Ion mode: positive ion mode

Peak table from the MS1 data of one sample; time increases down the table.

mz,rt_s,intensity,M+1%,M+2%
646.574,956,5.4e1,-,-
782.504,956,4.3e1,-,-
338.325,956,3.3e1,-,-
546.466,956,3.3e1,-,-
656.550,956,3.2e1,-,-
700.591,956,3.1e1,-,-
273.151,956,2.2e1,-,-
567.530,956,4.9e1,-,-
674.590,956,4.4e1,-,-
559.456,956,2.5e1,-,-
687.599,956,2.4e1,-,-
506.441,956,2.4e1,-,-
523.331,957,6.1e1,-,-
593.544,957,5.0e1,-,-
611.425,957,4.5e1,-,-
773.456,957,3.9e1,50,-
589.507,957,3.7e1,-,-
612.426,957,3.2e1,-,-
668.560,957,2.5e1,-,-
555.512,957,2.4e1,-,-
600.491,957,3.9e1,-,-
273.154,957,2.1e1,-,-
483.350,957,1.4e1,-,-
638.604,958,5.8e1,-,-
692.635,958,3.6e1,-,-
520.447,958,3.1e1,-,-
145.952,958,2.2e1,-,-
550.491,958,7.9e1,-,-
590.523,958,7.6e1,-,-
602.512,958,6.1e1,-,-
688.624,958,3.7e1,-,-
815.430,958,3.6e1,-,-
597.560,958,3.2e1,-,-
605.528,959,4.3e1,-,-
498.463,959,3.1e1,-,-
615.353,959,2.9e1,-,-
485.307,959,2.5e1,-,-
482.439,959,2.4e1,-,-
573.478,959,2.2e1,-,-
728.662,959,1.9e1,-,-
617.375,959,7.4e1,39,-
552.504,959,7.3e1,-,-
634.572,959,6.8e1,-,-
582.550,959,6.7e1,-,-
184.985,959,5.6e1,-,-
633.359,959,4.4e1,-,-
383.256,959,2.4e1,-,-
673.580,959,1.9e1,-,-
524.487,960,6.0e1,-,-
624.584,960,5.3e1,-,-
633.573,960,3.5e1,-,-
572.463,960,3.1e1,-,-
715.148,960,1.6e1,-,-
565.513,960,4.4e1,-,-
284.176,960,3.8e1,-,-
570.547,960,3.0e1,-,-
685.589,960,1.9e1,-,-
228.188,961,5.9e1,-,-
397.274,961,5.9e1,-,-
666.631,961,4.7e1,-,-
439.239,961,4.1e1,-,-
614.522,961,4.0e1,-,-
243.876,961,2.6e1,-,-
142.990,961,1.6e1,-,-
628.523,961,4.6e1,-,-
526.498,961,4.2e1,-,-
113.019,961,3.3e1,-,-
700.623,961,3.0e1,-,-
100.019,961,1.6e1,-,-
310.716,962,5.7e1,-,-
665.626,962,2.6e1,-,-
555.535,962,2.5e1,-,-
555.415,962,1.6e1,-,-
410.216,962,1.4e1,-,-
560.471,962,4.1e1,-,-
635.578,962,3.6e1,-,-
647.575,962,3.5e1,-,-
186.984,962,2.9e1,-,-
558.455,962,2.6e1,-,-
602.517,963,6.1e1,-,-
441.280,963,5.3e1,-,-
692.645,963,3.4e1,-,-
732.673,963,2.1e1,-,-
226.213,963,1.5e1,-,-
554.522,963,7.4e1,-,-
636.589,963,6.7e1,-,-
567.530,963,4.8e1,-,-
581.543,963,4.3e1,-,-
655.537,963,2.0e1,-,-
671.581,963,1.8e1,-,-
632.563,964,7.1e1,-,-
678.632,964,4.4e1,-,-
756.487,964,3.6e1,-,-
704.643,964,3.2e1,-,-
572.478,964,3.0e1,-,-
508.446,964,3.0e1,-,-
542.533,964,2.9e1,-,-
643.532,964,2.9e1,-,-
597.555,964,2.8e1,-,-
525.481,964,2.7e1,-,-
718.652,964,2.5e1,-,-
804.475,964,2.3e1,-,-
515.310,964,1.9e1,-,-
102.130,964,1.6e1,-,-
650.600,965,6.7e1,-,-
596.566,965,6.0e1,-,-
660.595,965,4.5e1,66,-
672.594,965,3.8e1,-,-
782.504,965,3.2e1,-,-
611.593,965,3.0e1,-,-
535.459,965,3.0e1,-,-
693.622,965,2.9e1,-,-
561.482,965,2.6e1,-,-
182.186,965,2.4e1,-,-
582.558,965,6.8e1,-,-
644.553,965,4.5e1,-,-
574.492,965,4.5e1,-,-
649.596,965,3.4e1,-,-
583.545,965,3.0e1,-,-
670.570,965,2.5e1,-,-
587.453,965,2.1e1,-,-
506.432,965,2.0e1,-,-
602.525,966,5.8e1,-,-
548.483,966,5.3e1,-,-
522.461,966,4.7e1,-,-
551.490,966,4.4e1,-,-
140.998,966,3.2e1,-,-
496.450,966,3.2e1,-,-
182.964,966,2.7e1,-,-
103.961,966,2.6e1,-,-
728.653,966,2.2e1,-,-
682.579,966,2.2e1,-,-
518.432,966,2.0e1,-,-
622.583,966,7.5e1,-,-
144.985,966,7.4e1,-,-
576.506,966,6.6e1,-,-
610.578,966,6.0e1,-,-
650.617,966,5.6e1,-,-
630.547,966,5.5e1,-,-
638.601,966,5.1e1,-,-
617.528,966,4.4e1,-,-
563.497,966,3.9e1,-,-
584.553,966,3.3e1,-,-
633.559,966,3.0e1,-,-
265.956,966,2.0e1,-,-
158.963,966,2.0e1,-,-
681.524,966,1.8e1,-,-
413.253,967,3.5e1,-,-
537.481,967,3.4e1,-,-
600.510,967,3.1e1,-,-
215.118,967,2.6e1,-,-
698.619,967,2.0e1,-,-
229.133,967,1.8e1,-,-
145.953,967,1.6e1,-,-
100.016,967,1.5e1,-,-
599.353,967,1.5e1,-,-
610.570,967,6.4e1,-,-
605.543,967,4.2e1,-,-
510.468,967,4.1e1,-,-
539.490,967,3.4e1,-,-
677.634,967,2.6e1,-,-
641.512,967,2.0e1,-,-
648.584,968,6.5e1,-,-
524.479,968,5.4e1,-,-
532.453,968,2.3e1,-,-
804.491,968,2.2e1,-,-
136.027,968,1.9e1,-,-
112.520,968,1.7e1,-,-
550.496,968,7.0e1,-,-
569.542,968,4.0e1,-,-
937.518,968,1.5e1,-,-
536.486,969,5.0e1,-,-
690.624,969,3.7e1,-,-
577.506,969,3.6e1,-,-
660.589,969,6.4e1,-,-
536.476,969,6.1e1,-,-
674.602,969,5.5e1,-,-
756.487,969,3.7e1,-,-
541.508,969,2.4e1,-,-
484.463,969,2.0e1,-,-
634.579,970,7.0e1,-,-
646.581,970,6.2e1,-,-
624.591,970,6.1e1,-,-
567.524,970,5.3e1,-,-
674.596,970,4.6e1,-,-
675.615,970,3.5e1,-,-
586.492,970,3.5e1,-,-
575.488,970,2.8e1,-,-
528.512,970,2.5e1,-,-
683.601,970,2.3e1,-,-
186.976,970,2.1e1,-,-
500.477,970,1.6e1,-,-
637.580,970,3.7e1,-,-
102.130,970,2.4e1,-,-
519.428,970,1.9e1,-,-
595.553,971,4.6e1,-,-
609.556,971,4.4e1,-,-
358.297,971,3.4e1,-,-
546.468,971,2.7e1,-,-
498.468,971,2.4e1,-,-
720.672,971,2.0e1,-,-
358.287,971,4.8e1,-,-
692.645,971,4.4e1,-,-
143.964,971,3.6e1,-,-
441.283,971,3.3e1,-,-
520.447,971,2.7e1,-,-
103.961,971,2.2e1,-,-
212.194,971,2.1e1,-,-
442.285,971,1.7e1,-,-
672.593,972,4.4e1,-,-
599.369,972,3.0e1,-,-
547.461,972,2.8e1,-,-
525.486,972,2.6e1,-,-
427.281,972,2.6e1,-,-
571.459,972,1.7e1,-,-
144.983,972,6.7e1,-,-
616.524,972,5.2e1,-,-
534.461,972,4.2e1,-,-
670.571,972,3.0e1,-,-
397.268,972,2.1e1,-,-
607.542,973,4.9e1,-,-
688.618,973,4.3e1,-,-
601.379,973,2.8e1,-,-
533.453,973,2.0e1,-,-
568.544,973,7.3e1,-,-
562.496,973,6.2e1,-,-
650.602,973,6.1e1,-,-
616.539,973,5.9e1,-,-
661.583,973,3.7e1,-,-
496.461,973,3.3e1,-,-
659.573,973,2.9e1,-,-
598.583,973,2.0e1,-,-
102.134,973,2.0e1,-,-
470.433,973,1.9e1,-,-
284.286,973,1.5e1,-,-
552.505,974,7.8e1,-,-
526.490,974,4.5e1,-,-
628.532,974,4.3e1,-,-
654.570,974,3.8e1,-,-
512.493,974,3.7e1,-,-
508.446,974,3.6e1,-,-
706.650,974,3.5e1,-,-
647.571,974,3.1e1,-,-
383.253,974,1.8e1,-,-
797.622,974,1.4e1,-,-
662.597,974,6.6e1,-,-
605.535,974,5.6e1,-,-
593.532,974,4.8e1,-,-
678.634,974,4.5e1,-,-
649.591,974,4.4e1,-,-
570.555,974,3.2e1,-,-
702.619,974,3.2e1,-,-
657.556,974,2.1e1,-,-
643.541,974,2.1e1,-,-
519.438,974,1.8e1,-,-
170.100,974,1.4e1,-,-
633.563,975,4.5e1,-,-
229.138,975,3.1e1,-,-
611.590,975,3.0e1,-,-
182.964,975,2.1e1,-,-
557.548,975,1.6e1,-,-
105.961,975,1.3e1,-,-
622.574,975,7.1e1,-,-
621.563,975,5.8e1,-,-
652.624,975,4.1e1,-,-
663.587,975,4.1e1,-,-
146.980,975,3.6e1,-,-
584.539,975,3.2e1,-,-
561.472,975,2.2e1,-,-
618.542,976,7.6e1,-,-
112.018,976,6.2e1,-,-
631.539,976,4.8e1,-,-
591.518,976,4.8e1,-,-
686.603,976,4.7e1,-,-
672.584,976,4.2e1,-,-
441.277,976,2.8e1,-,-
555.523,976,2.5e1,-,-
804.486,976,1.8e1,-,-
514.487,976,1.7e1,-,-
504.419,976,1.5e1,-,-
618.550,976,7.8e1,-,-
578.518,976,7.5e1,-,-
144.984,976,7.1e1,-,-
588.510,976,5.1e1,-,-
691.642,976,3.4e1,-,-
661.592,976,2.8e1,-,-
518.430,976,2.3e1,-,-
112.520,976,1.4e1,-,-
662.610,977,5.9e1,-,-
508.454,977,2.5e1,-,-
182.186,977,2.4e1,-,-
714.631,977,2.1e1,71,-
611.467,977,1.8e1,-,-
531.434,977,1.5e1,-,-
664.614,977,5.7e1,-,-
583.544,977,3.8e1,-,-
603.506,977,3.7e1,-,-
645.558,977,3.3e1,-,-
718.653,977,3.0e1,-,-
673.594,977,2.3e1,-,-
568.536,978,7.3e1,-,-
576.509,978,6.0e1,-,-
688.624,978,4.4e1,-,-
551.481,978,4.0e1,-,-
512.486,978,3.9e1,-,-
668.579,978,3.2e1,-,-
265.950,978,2.6e1,-,-
129.992,978,2.5e1,-,-
675.626,978,2.4e1,-,-
665.501,978,2.0e1,-,-
186.981,978,1.8e1,-,-
337.317,978,5.3e1,-,-
656.573,978,3.3e1,-,-
704.647,978,2.8e1,-,-
700.621,978,2.7e1,-,-
712.619,978,2.4e1,-,-
648.596,979,6.6e1,-,-
635.570,979,4.3e1,-,-
570.554,979,3.8e1,-,-
623.585,979,3.4e1,-,-
587.480,979,3.2e1,-,-
625.600,979,2.6e1,-,-
714.621,979,2.4e1,-,-
730.655,979,2.3e1,-,-
145.954,979,2.2e1,-,-
625.158,979,1.3e1,-,-
590.521,979,7.5e1,-,-
552.513,979,7.3e1,-,-
610.582,979,6.7e1,-,-
632.556,979,6.5e1,-,-
607.553,979,4.3e1,-,-
649.587,979,4.1e1,-,-
338.325,979,3.3e1,-,-
617.529,979,3.2e1,-,-
555.533,979,3.0e1,-,-
629.515,979,2.7e1,-,-
301.131,979,1.9e1,-,-
655.521,979,1.6e1,-,-
596.559,980,6.5e1,-,-
662.599,980,6.0e1,-,-
672.591,980,4.2e1,-,-
589.489,980,3.2e1,-,-
265.957,980,3.0e1,-,-
597.571,980,2.4e1,-,-
720.676,980,2.0e1,-,-
521.451,980,2.0e1,-,-
571.439,980,2.0e1,-,-
105.957,980,1.3e1,-,-
676.614,980,5.9e1,-,-
522.464,980,5.0e1,-,-
690.632,980,4.6e1,-,-
614.513,980,3.8e1,-,-
525.477,980,3.0e1,-,-
215.121,980,2.7e1,-,-
671.587,980,1.9e1,-,-
634.586,981,6.9e1,-,-
540.505,981,5.1e1,43,-
656.560,981,3.8e1,-,-
577.511,981,3.7e1,-,-
556.516,981,2.9e1,-,-
703.636,981,2.3e1,-,-
937.500,981,1.9e1,-,-
548.475,981,5.7e1,-,-
579.519,981,4.1e1,-,-
586.486,981,3.9e1,-,-
273.153,981,3.3e1,-,-
537.478,981,3.1e1,-,-
684.591,981,2.7e1,-,-
506.424,981,2.4e1,-,-
509.441,981,2.1e1,-,-
530.425,981,1.9e1,-,-
928.167,981,1.4e1,-,-
512.478,982,4.0e1,-,-
553.511,982,3.4e1,-,-
217.100,982,1.9e1,-,-
638.605,982,5.5e1,-,-
591.513,982,4.8e1,-,-
499.466,982,1.6e1,-,-
186.978,982,1.6e1,-,-
495.437,982,1.4e1,-,-
609.568,983,4.5e1,-,-
551.495,983,4.5e1,-,-
642.565,983,4.3e1,-,-
441.284,983,4.1e1,-,-
665.609,983,3.7e1,-,-
686.584,983,3.2e1,-,-
573.469,983,3.1e1,-,-
547.452,983,1.7e1,-,-
534.471,983,4.4e1,-,-
413.256,983,2.9e1,-,-
102.131,983,2.7e1,-,-
640.522,983,2.5e1,-,-
521.442,983,2.2e1,-,-
520.458,983,2.1e1,-,-
538.493,984,7.0e1,-,-
552.505,984,6.9e1,-,-
596.565,984,6.1e1,-,-
638.591,984,6.1e1,-,-
588.500,984,4.4e1,-,-
184.981,984,3.4e1,-,-
